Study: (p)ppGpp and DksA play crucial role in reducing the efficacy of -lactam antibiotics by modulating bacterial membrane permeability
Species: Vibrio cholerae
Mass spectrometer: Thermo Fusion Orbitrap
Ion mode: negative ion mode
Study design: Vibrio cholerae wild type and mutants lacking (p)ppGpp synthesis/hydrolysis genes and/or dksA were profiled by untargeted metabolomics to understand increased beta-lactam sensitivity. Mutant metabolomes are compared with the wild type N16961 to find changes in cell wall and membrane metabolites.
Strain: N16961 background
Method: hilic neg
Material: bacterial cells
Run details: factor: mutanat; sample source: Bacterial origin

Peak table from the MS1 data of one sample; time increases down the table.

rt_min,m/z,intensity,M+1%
6.61,352.9972,4.9e3,-
6.64,116.9723,5.7e4,-
6.64,258.0386,3.2e4,-
6.64,290.8613,2.8e4,-
6.64,374.2452,2.3e4,-
6.64,116.9284,2.1e4,-
6.64,382.7652,1.5e4,-
6.64,428.7915,1.1e4,-
6.64,288.8246,9.0e3,-
6.64,302.1471,8.7e3,-
6.64,418.7239,7.2e3,-
6.64,538.6828,6.2e3,-
6.64,171.0661,6.0e3,-
6.64,336.8878,5.9e3,-
6.64,119.0249,5.8e3,-
6.67,404.8123,2.5e4,-
6.67,364.7938,1.6e4,-
6.67,297.2437,9.3e3,-
6.67,518.6980,8.6e3,-
6.67,500.7268,8.6e3,-
6.67,462.7711,7.1e3,-
6.67,502.7242,7.0e3,-
6.67,274.1411,7.0e3,-
6.67,274.8874,6.9e3,-
6.67,480.7424,6.4e3,-
6.67,402.7497,6.3e3,-
6.67,464.7683,5.9e3,-
6.67,119.9468,5.4e3,-
6.67,456.6978,5.4e3,-
6.67,368.7887,5.1e3,-
6.67,540.6800,4.9e3,-
6.70,563.1831,2.9e4,-
6.70,503.1621,2.7e4,-
6.70,344.7912,1.3e4,-
6.70,366.7910,1.2e4,-
6.70,292.8586,9.8e3,-
6.70,373.2095,9.4e3,-
6.70,143.9154,8.9e3,-
6.70,366.8564,8.8e3,-
6.70,284.7881,8.8e3,-
6.70,298.9318,7.4e3,-
6.70,268.8141,6.5e3,-
6.70,312.1722,6.3e3,-
6.70,396.9090,5.9e3,-
6.70,112.9991,5.9e3,-
6.70,341.1092,5.6e3,-
6.73,110.8989,3.9e4,-
6.73,380.7678,1.7e4,-
6.73,390.8359,1.1e4,-
6.73,666.1104,9.4e3,-
6.73,248.9734,7.9e3,-
6.73,118.0409,7.1e3,-
6.73,244.1668,6.9e3,-
6.73,205.1598,6.2e3,-
6.73,478.7449,6.2e3,-
6.73,270.9162,6.1e3,-
6.73,236.9714,5.6e3,-
6.73,173.0818,5.2e3,-
6.73,127.0399,5.0e3,-
6.76,388.8383,2.0e4,-
6.76,167.8775,1.4e4,-
6.76,185.0819,7.5e3,-
6.76,391.0211,7.1e3,-
6.76,151.0611,7.0e3,-
6.76,78.9187,6.0e3,-
6.76,141.0556,5.6e3,-
6.76,122.0327,5.5e3,-
6.76,213.1497,5.4e3,-
6.76,564.7248,5.4e3,-
6.76,156.0665,5.2e3,-
6.76,167.9832,5.1e3,-
6.76,218.0064,5.0e3,-
6.79,486.8155,1.2e4,-
6.79,510.8600,1.1e4,-
6.79,217.1194,1.1e4,-
6.79,584.7926,8.1e3,-
6.79,124.0402,7.7e3,-
6.79,294.1793,6.5e3,-
6.79,102.9566,6.1e3,-
6.79,160.9113,6.0e3,-
6.79,143.9913,5.9e3,-
6.79,375.2485,5.6e3,-
6.79,452.8365,5.0e3,-
6.81,92.9278,2.5e4,-
6.81,94.9249,1.7e4,-
6.81,169.8771,1.5e4,-
6.81,159.9652,1.1e4,-
6.81,135.9208,1.0e4,-
6.81,282.7909,9.4e3,-
6.81,540.7454,8.6e3,-
6.81,191.1077,6.2e3,-
6.81,326.1109,6.0e3,-
6.81,215.0328,5.4e3,-
6.84,378.2280,5.1e4,22
6.84,108.9018,5.0e4,-
6.84,231.1351,2.8e4,-
6.84,434.2663,2.6e4,29
6.84,273.0319,2.1e4,-
6.84,176.8433,1.4e4,-
6.84,178.8429,1.4e4,-
6.84,502.7896,1.2e4,-
6.84,236.9186,1.2e4,-
6.84,251.0708,9.4e3,-
6.84,140.9860,6.9e3,-
6.84,117.0555,6.9e3,-
6.84,112.8959,6.2e3,-
6.84,560.7482,6.0e3,-
6.84,330.8146,5.9e3,-
6.84,368.8931,5.9e3,-
6.84,158.9116,5.9e3,-
6.84,248.8115,5.7e3,-
6.84,470.8414,5.7e3,-
6.84,270.2158,5.7e3,-
6.84,163.0400,5.5e3,-
6.84,225.1861,5.1e3,-
6.84,420.2507,5.1e3,-
6.87,115.0399,3.8e4,-
6.87,642.1701,1.2e4,-
6.87,220.9710,1.2e4,-
6.87,103.0399,6.8e3,-
6.87,112.0232,6.7e3,-
6.87,230.8403,6.2e3,-
6.87,256.8821,5.7e3,-
6.87,194.9058,5.5e3,-
6.87,127.0147,5.3e3,-
6.87,177.0920,5.0e3,-
6.90,118.9694,2.5e4,-
6.90,725.2364,2.3e4,-
6.90,135.0310,1.0e4,-
6.90,328.8173,9.9e3,-
6.90,354.8595,7.5e3,-
6.90,504.7872,7.4e3,-
6.90,310.8513,7.0e3,-
6.90,172.9578,6.6e3,-
6.90,526.7689,6.6e3,-
6.90,608.8375,6.4e3,-
6.90,300.8900,5.6e3,-
6.90,155.0462,5.6e3,-
6.90,262.9553,5.4e3,-
6.90,622.7502,5.2e3,-
6.90,223.0824,5.1e3,-
6.90,352.9192,5.0e3,-
6.90,212.8741,5.0e3,-
6.93,174.9924,1.6e4,-
6.93,254.8848,1.5e4,-
6.93,227.0440,1.3e4,-
6.93,246.8142,1.1e4,-
6.93,178.8408,9.5e3,-
6.93,180.8400,8.0e3,-
6.93,600.7666,7.4e3,-
6.93,169.0869,6.2e3,-
6.93,113.0606,5.8e3,-
6.93,223.0202,5.1e3,-
6.93,141.0920,5.0e3,-
6.96,270.8588,3.7e4,-
6.96,272.8561,1.8e4,-
6.96,224.1657,1.5e4,-
6.96,326.8252,1.3e4,-
6.96,150.0018,1.2e4,-
6.96,134.9255,1.2e4,-
6.96,228.8481,9.7e3,-
6.96,334.8958,9.4e3,-
6.96,247.0491,8.7e3,-
6.96,346.7887,8.4e3,-
6.96,370.8151,8.2e3,-
6.96,328.8227,7.9e3,-
6.96,542.7430,6.5e3,-
6.99,334.8384,2.6e4,-
6.99,236.8612,2.2e4,-
6.99,160.9492,1.9e4,-
6.99,370.8333,1.8e4,-
6.99,116.9594,1.8e4,-
6.99,432.8153,1.7e4,-
6.99,156.9654,1.7e4,-
6.99,254.8908,1.5e4,-
6.99,530.7925,1.2e4,-
6.99,468.8103,1.2e4,-
6.99,430.8547,1.0e4,-
6.99,424.8022,1.0e4,-
6.99,160.9679,8.2e3,-
6.99,230.0224,6.8e3,-
6.99,522.7791,6.2e3,-
6.99,234.1582,5.7e3,-
6.99,171.8742,5.3e3,-
6.99,566.7690,5.2e3,-
7.02,114.9801,5.1e4,-
7.02,134.0470,4.9e4,-
7.02,350.8696,4.7e4,-
7.02,394.8595,3.8e4,-
7.02,296.8824,3.6e4,-
7.02,352.8677,1.6e4,-
7.02,628.7695,1.3e4,-
7.02,566.7876,1.3e4,-
7.02,396.8575,1.2e4,-
7.02,336.8541,8.4e3,-
7.02,298.8806,6.9e3,-
7.02,550.7742,6.2e3,-
7.05,378.8645,4.9e4,-
7.05,280.8876,4.8e4,-
7.05,402.2724,4.5e4,-
